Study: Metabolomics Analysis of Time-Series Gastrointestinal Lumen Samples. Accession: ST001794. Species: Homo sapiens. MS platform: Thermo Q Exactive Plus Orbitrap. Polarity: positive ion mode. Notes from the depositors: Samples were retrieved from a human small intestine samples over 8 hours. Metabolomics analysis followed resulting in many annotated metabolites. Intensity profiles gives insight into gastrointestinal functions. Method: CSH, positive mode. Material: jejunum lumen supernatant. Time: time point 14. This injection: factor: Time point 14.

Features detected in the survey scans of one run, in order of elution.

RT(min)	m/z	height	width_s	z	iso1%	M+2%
9.41	422.8835	2.1e5	8	-	-	-
9.42	626.3509	1.4e5	12	-	-	-
9.43	198.1775	3.0e5	44	-	-	-
9.43	1129.3208	2.1e5	3	1	80	-
9.43	923.7709	1.4e5	5	-	-	-
9.44	1128.3192	1.3e5	3	-	-	-
9.44	534.8744	1.9e5	56	-	-	-
9.45	196.1808	1.4e5	3	-	-	-
9.46	214.1447	5.7e5	3	-	-	-
9.47	729.6401	2.9e5	4	1	46	-
9.47	198.1967	1.3e5	6	-	-	-
9.48	236.1685	1.4e5	21	-	-	-
9.48	787.5827	5.3e5	5	1	62	22
9.48	125.1078	5.3e5	80	-	-	-
9.51	297.2631	1.6e5	29	-	-	-
9.52	158.0199	1.3e5	8	-	-	-
9.52	214.1200	1.2e5	10	-	-	-
9.53	885.6768	4.1e5	5	1	63	27
9.53	583.5442	2.5e5	5	-	-	-
9.53	304.2622	1.9e5	4	-	-	-
9.53	599.5190	1.7e5	3	-	-	-
9.53	908.7508	1.7e5	4	1	74	-
9.53	584.5477	1.6e5	3	-	-	-
9.53	346.8821	1.2e5	3	-	-	-
9.54	880.7215	3.0e5	5	1	76	16
9.55	214.0339	7.8e5	30	-	-	-
9.55	214.1441	4.5e5	4	-	-	-
9.57	841.8053	2.7e5	5	1	57	-
9.57	214.0679	2.2e5	9	-	-	-
9.57	855.8205	1.9e5	5	1	61	-
9.57	799.7583	3.8e5	5	1	56	-
9.57	142.0043	3.7e5	5	-	-	-
9.58	792.6561	4.5e5	5	1	52	-
9.59	692.8373	1.5e5	14	-	-	-
9.59	178.1345	1.5e5	13	-	-	-
9.59	198.1968	1.3e5	2	-	-	-
9.59	775.6756	1.2e5	4	-	-	-
9.60	214.1130	2.3e5	8	-	-	-
9.60	1166.9596	1.3e5	4	1	92	-
9.61	159.0272	1.4e5	9	-	-	-
